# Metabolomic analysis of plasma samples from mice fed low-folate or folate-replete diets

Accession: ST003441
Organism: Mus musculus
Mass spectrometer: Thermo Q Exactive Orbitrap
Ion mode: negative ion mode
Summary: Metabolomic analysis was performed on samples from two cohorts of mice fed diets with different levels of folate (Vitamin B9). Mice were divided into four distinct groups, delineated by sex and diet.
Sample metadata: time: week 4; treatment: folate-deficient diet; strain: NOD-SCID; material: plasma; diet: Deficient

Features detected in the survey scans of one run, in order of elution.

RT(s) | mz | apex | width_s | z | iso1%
596 | 343.124 | 4.0e5 | 11 | 1 | 11
596 | 168.028 | 2.9e5 | 12 | - | -
596 | 349.138 | 2.9e5 | 9 | - | -
596 | 365.106 | 1.9e5 | 8 | - | -
596 | 371.120 | 1.4e5 | 11 | - | -
596 | 157.062 | 1.4e5 | 11 | - | -
596 | 152.054 | 9.9e4 | 9 | - | -
596 | 175.086 | 9.4e4 | 11 | - | -
596 | 212.045 | 8.4e4 | 15 | - | -
596 | 320.012 | 8.3e4 | 11 | - | -
596 | 343.078 | 6.8e4 | 8 | - | -
596 | 293.043 | 6.5e4 | 11 | - | -
596 | 343.113 | 5.5e4 | 7 | - | -
596 | 327.156 | 4.5e4 | 6 | - | -
596 | 546.250 | 3.9e4 | 5 | - | -
597 | 348.055 | 3.3e5 | 13 | - | -
597 | 385.177 | 1.6e5 | 13 | - | -
597 | 191.057 | 1.1e5 | 25 | - | -
597 | 132.080 | 9.1e4 | 11 | - | -
597 | 568.246 | 8.4e4 | 8 | - | -
597 | 152.066 | 8.3e4 | 11 | - | -
597 | 146.051 | 7.2e4 | 9 | - | -
597 | 387.142 | 5.1e4 | 7 | - | -
597 | 568.199 | 4.6e4 | 6 | - | -
597 | 518.163 | 4.1e4 | 8 | - | -
597 | 582.256 | 3.8e4 | 6 | - | -
597 | 359.099 | 3.8e4 | 6 | - | -
597 | 145.999 | 3.3e4 | 7 | - | -
597 | 185.046 | 3.3e4 | 68 | - | -
597 | 152.010 | 3.2e4 | 7 | - | -
598 | 132.030 | 3.0e5 | 4 | - | -
598 | 393.149 | 1.0e5 | 11 | - | -
598 | 185.057 | 9.5e4 | 12 | - | -
598 | 268.050 | 7.1e4 | 11 | - | -
598 | 321.142 | 6.7e4 | 9 | - | -
598 | 269.076 | 5.5e4 | 8 | - | -
598 | 267.012 | 5.3e4 | 7 | - | -
598 | 178.060 | 5.3e4 | 9 | - | -
598 | 516.206 | 4.6e4 | 13 | - | -
598 | 562.185 | 4.1e4 | 8 | - | -
598 | 141.067 | 3.5e4 | 6 | - | -
598 | 203.068 | 3.2e4 | 9 | - | -
599 | 306.077 | 3.7e5 | 34 | 1 | 13
599 | 131.088 | 7.8e4 | 15 | - | -
599 | 94.983 | 6.9e4 | 13 | - | -
599 | 356.041 | 5.7e4 | 13 | - | -
599 | 408.021 | 5.5e4 | 11 | - | -
599 | 182.059 | 4.9e4 | 14 | - | -
599 | 281.015 | 3.7e4 | 14 | - | -
600 | 283.105 | 2.8e5 | 9 | 1 | 12
600 | 177.041 | 2.1e5 | 13 | - | -
600 | 236.063 | 1.7e5 | 15 | - | -
600 | 309.081 | 1.2e5 | 21 | - | -
600 | 426.032 | 9.8e4 | 11 | - | -
600 | 329.125 | 8.3e4 | 67 | - | -
600 | 267.073 | 7.8e4 | 14 | - | -
600 | 302.036 | 6.6e4 | 11 | - | -
600 | 230.046 | 5.1e4 | 11 | - | -
600 | 131.047 | 5.1e4 | 31 | - | -
600 | 214.069 | 3.8e4 | 11 | - | -
600 | 252.037 | 3.6e4 | 8 | - | -
602 | 300.050 | 4.5e5 | 12 | 1 | 9
602 | 379.122 | 6.6e4 | 6 | - | -
602 | 305.088 | 4.9e4 | 8 | - | -
602 | 239.116 | 4.6e4 | 7 | - | -
602 | 357.140 | 4.1e4 | 7 | - | -
602 | 328.059 | 4.0e4 | 25 | - | -
602 | 175.038 | 4.0e4 | 7 | - | -
602 | 873.611 | 3.8e4 | 58 | - | -
602 | 363.133 | 3.4e4 | 13 | - | -
603 | 329.109 | 6.3e4 | 8 | - | -
603 | 219.172 | 4.6e4 | 8 | - | -
603 | 94.984 | 4.3e4 | 11 | - | -
603 | 252.019 | 3.7e4 | 9 | - | -
603 | 156.067 | 3.6e4 | 143 | - | -
604 | 245.013 | 2.4e5 | 13 | 1 | 11
604 | 142.051 | 1.8e5 | 12 | - | -
604 | 334.119 | 1.3e5 | 7 | - | -
604 | 137.036 | 1.1e5 | 11 | - | -
604 | 356.101 | 5.3e4 | 7 | - | -
604 | 216.052 | 4.5e4 | 22 | - | -
604 | 195.906 | 3.6e4 | 28 | - | -
604 | 111.045 | 3.2e4 | 51 | - | -
605 | 119.017 | 2.1e5 | 9 | - | -
605 | 182.044 | 1.8e5 | 8 | - | -
605 | 115.004 | 1.3e5 | 17 | - | -
605 | 133.028 | 1.1e5 | 11 | - | -
605 | 119.030 | 9.8e4 | 11 | - | -
605 | 311.007 | 6.3e4 | 9 | - | -
605 | 320.092 | 5.5e4 | 7 | - | -
605 | 284.038 | 4.5e4 | 7 | - | -
605 | 222.036 | 4.3e4 | 7 | - | -
606 | 159.023 | 4.3e5 | 9 | - | -
606 | 92.048 | 3.9e5 | 11 | - | -
606 | 115.040 | 3.8e5 | 15 | - | -
606 | 136.038 | 3.7e5 | 11 | - | -
606 | 297.071 | 2.1e5 | 7 | - | -
606 | 292.061 | 1.8e5 | 7 | - | -
606 | 388.984 | 1.7e5 | 11 | - | -
606 | 136.044 | 1.3e5 | 11 | - | -
